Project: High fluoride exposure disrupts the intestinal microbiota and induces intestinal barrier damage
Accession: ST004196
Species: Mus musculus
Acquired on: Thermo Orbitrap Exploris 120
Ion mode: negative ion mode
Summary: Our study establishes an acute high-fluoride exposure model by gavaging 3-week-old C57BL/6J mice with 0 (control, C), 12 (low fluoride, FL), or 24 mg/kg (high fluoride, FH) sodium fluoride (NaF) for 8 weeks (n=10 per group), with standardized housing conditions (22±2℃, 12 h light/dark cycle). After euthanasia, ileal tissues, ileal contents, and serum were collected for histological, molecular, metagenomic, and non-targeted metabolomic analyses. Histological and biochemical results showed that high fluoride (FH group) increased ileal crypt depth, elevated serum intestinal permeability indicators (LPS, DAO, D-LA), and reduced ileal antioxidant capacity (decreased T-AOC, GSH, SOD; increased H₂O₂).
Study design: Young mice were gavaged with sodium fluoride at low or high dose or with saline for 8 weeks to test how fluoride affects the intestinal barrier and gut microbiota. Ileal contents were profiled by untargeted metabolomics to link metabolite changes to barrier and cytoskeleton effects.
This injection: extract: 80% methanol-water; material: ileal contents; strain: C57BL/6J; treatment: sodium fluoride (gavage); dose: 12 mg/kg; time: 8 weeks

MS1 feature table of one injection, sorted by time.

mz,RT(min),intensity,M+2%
297.2428,6.63,5.4e5,-
750.5283,6.64,1.0e6,-
579.3888,6.64,4.9e5,-
832.4866,6.64,1.0e6,-
339.2319,6.65,3.0e6,4
752.5254,6.65,4.1e5,-
761.5602,6.65,2.0e6,-
751.5313,6.65,5.4e5,-
860.4817,6.66,4.6e5,-
833.4866,6.66,5.7e5,-
353.1414,6.67,8.0e5,-
416.3159,6.67,5.6e5,-
918.6478,6.67,4.2e5,-
494.2878,6.67,9.6e5,-
703.5139,6.67,8.7e5,-
853.6076,6.67,7.4e5,-
437.3262,6.67,4.3e5,-
587.1418,6.68,7.1e5,91
524.2311,6.68,4.0e5,-
462.2771,6.68,2.0e6,32
100.9292,6.68,8.0e5,-
489.2958,6.68,5.7e5,-
441.3116,6.68,5.1e5,-
545.1999,6.68,4.3e5,52
464.0736,6.69,1.1e6,95
117.9284,6.70,3.3e6,-
422.1312,6.70,1.2e6,35
427.2149,6.70,7.4e5,-
451.1626,6.70,5.9e5,-
401.1626,6.70,5.8e5,-
690.3932,6.70,4.5e5,-
616.2052,6.70,1.3e6,73
303.2322,6.70,1.1e6,-
100.9290,6.70,7.3e5,-
100.9299,6.70,5.8e5,-
709.3963,6.70,4.6e5,-
102.9376,6.71,7.0e5,-
427.3782,6.71,8.1e5,-
392.3159,6.73,3.5e6,5
492.2417,6.73,6.9e5,-
117.9284,6.73,2.5e6,-
585.3422,6.74,9.0e5,-
591.2656,6.76,8.8e5,-
433.2612,6.76,9.6e5,-
878.4921,6.77,9.1e5,28
407.2643,6.77,5.4e5,-
117.9284,6.78,3.0e6,-
850.4973,6.78,2.1e6,22
444.1049,6.79,7.3e5,-
244.8482,6.79,5.3e5,-
86.5082,6.79,4.0e5,-
768.5383,6.79,2.3e6,34
554.3362,6.79,1.6e6,-
402.1623,6.79,1.0e6,-
446.1019,6.79,5.7e5,-
861.5798,6.79,4.2e5,-
616.2051,6.80,1.8e6,-
590.4919,6.80,6.5e5,-
429.1736,6.80,4.7e5,-
618.2024,6.80,1.4e6,30
440.0734,6.80,9.7e5,-
467.2820,6.80,6.5e5,-
427.1607,6.80,5.2e5,-
408.1595,6.80,4.8e5,-
398.1312,6.81,1.9e6,34
100.9287,6.81,1.6e6,-
442.0706,6.81,1.2e6,-
846.5543,6.81,1.1e6,-
732.5628,6.81,1.0e6,-
144.9171,6.81,9.8e5,-
467.3278,6.81,7.9e5,-
459.3316,6.81,7.0e5,-
633.4358,6.81,6.2e5,-
716.5181,6.81,5.8e5,-
507.3115,6.81,5.2e5,-
499.2718,6.81,5.1e5,-
836.6369,6.81,4.3e5,-
453.2302,6.81,4.0e5,-
609.2761,6.81,1.6e6,-
145.9265,6.81,1.4e6,-
557.2976,6.81,1.4e6,-
576.2026,6.81,1.3e6,-
642.3948,6.81,1.2e6,-
614.5355,6.81,9.9e5,-
485.3266,6.81,8.6e5,-
463.2879,6.81,8.5e5,-
130.9288,6.81,7.0e5,-
356.3243,6.81,6.2e5,-
474.2852,6.81,6.1e5,-
446.3276,6.81,6.0e5,-
647.4288,6.81,4.4e5,-
567.2549,6.81,4.1e5,-
505.2830,6.81,4.1e5,-
392.3153,6.81,4.1e5,-
285.2428,6.82,3.5e6,-
339.1989,6.82,2.6e6,-
113.9260,6.82,2.2e6,-
397.3678,6.82,2.2e6,-
194.9054,6.82,2.0e6,-
574.4503,6.82,1.8e6,-
426.3002,6.82,1.7e6,-
736.5182,6.82,1.5e6,-
230.0526,6.82,1.5e6,-
271.2272,6.82,1.1e6,-
672.5769,6.82,9.9e5,-
187.9415,6.82,8.5e5,-
714.5072,6.82,8.2e5,-
232.9312,6.82,7.8e5,-
557.4563,6.82,7.3e5,-
591.4619,6.82,7.2e5,-
297.1524,6.82,7.2e5,-
86.5082,6.82,7.2e5,-
559.4717,6.82,6.5e5,-
419.2557,6.82,6.4e5,-
311.2011,6.82,6.0e5,-
513.2881,6.82,5.7e5,-
479.3185,6.82,5.6e5,-
192.9284,6.82,5.2e5,-
539.3190,6.82,4.9e5,-
437.3624,6.82,4.7e5,-
453.3939,6.82,4.6e5,-
214.8589,6.82,4.6e5,-
181.0715,6.82,4.2e5,-
484.2786,6.82,4.0e5,-
279.2323,6.82,3.4e6,-
600.5198,6.82,2.6e6,13
99.9256,6.82,2.2e6,-
411.3833,6.82,2.1e6,-
165.0189,6.82,2.0e6,-
700.6079,6.82,1.8e6,15
728.6395,6.82,1.8e6,-
146.9271,6.82,1.7e6,-
588.4655,6.82,1.6e6,-
466.1655,6.82,1.5e6,-
474.3613,6.82,1.3e6,-
217.8534,6.82,1.1e6,-
459.2774,6.82,1.1e6,22
497.2922,6.82,9.7e5,-
560.4344,6.82,8.6e5,-
888.6759,6.82,8.3e5,-
381.3364,6.82,7.4e5,-
890.6904,6.82,7.3e5,-
477.3032,6.82,7.3e5,-
402.2311,6.82,6.2e5,-
762.5328,6.82,5.6e5,-
112.9547,6.82,5.5e5,-
628.5499,6.82,5.4e5,-
733.5684,6.82,5.3e5,-
698.6292,6.82,5.3e5,-
554.4779,6.82,4.9e5,-
413.3626,6.82,4.0e5,-
385.1918,6.83,2.8e6,-
608.5248,6.83,2.8e6,17
616.4606,6.83,1.4e6,-
427.3782,6.83,1.2e6,-
726.6235,6.83,1.2e6,-
715.5133,6.83,1.2e6,-
654.5092,6.83,8.9e5,-
539.1436,6.83,7.9e5,-
646.4264,6.83,7.8e5,-
325.2380,6.83,7.3e5,-
481.2573,6.83,6.2e5,-
876.6767,6.83,6.2e5,-
507.2720,6.83,5.8e5,-
293.1764,6.83,5.7e5,-
493.2979,6.83,5.6e5,-
479.0826,6.83,5.5e5,-
283.2639,6.83,5.1e5,-
602.5023,6.83,4.8e5,-
622.5050,6.83,4.5e5,-
505.4249,6.83,4.1e5,-
417.2126,6.83,4.0e5,-
452.2771,6.83,1.3e6,-
846.6655,6.83,1.3e6,-
187.0469,6.83,1.2e6,-
483.2760,6.83,9.5e5,-
479.2770,6.83,8.6e5,-
340.2023,6.83,6.6e5,-
558.3005,6.83,6.5e5,-
643.3975,6.83,6.5e5,-
337.2049,6.83,5.6e5,-
591.4107,6.83,5.3e5,-
740.5226,6.83,5.0e5,-
423.3256,6.83,5.0e5,-
817.5015,6.83,4.7e5,-
865.5011,6.83,4.5e5,-
862.6604,6.83,4.5e5,-
514.2842,6.83,4.5e5,-
724.6092,6.83,4.3e5,-
381.1938,6.84,3.5e6,-
431.3158,6.84,3.3e6,-
473.2819,6.84,1.6e6,-
602.4798,6.84,7.7e5,-
525.3242,6.84,7.1e5,-
486.2846,6.84,6.1e5,-
573.2914,6.84,6.0e5,-
889.6804,6.84,5.0e5,-
395.3157,6.84,4.9e5,-
144.0412,6.84,4.5e5,-
604.4554,6.84,4.2e5,-
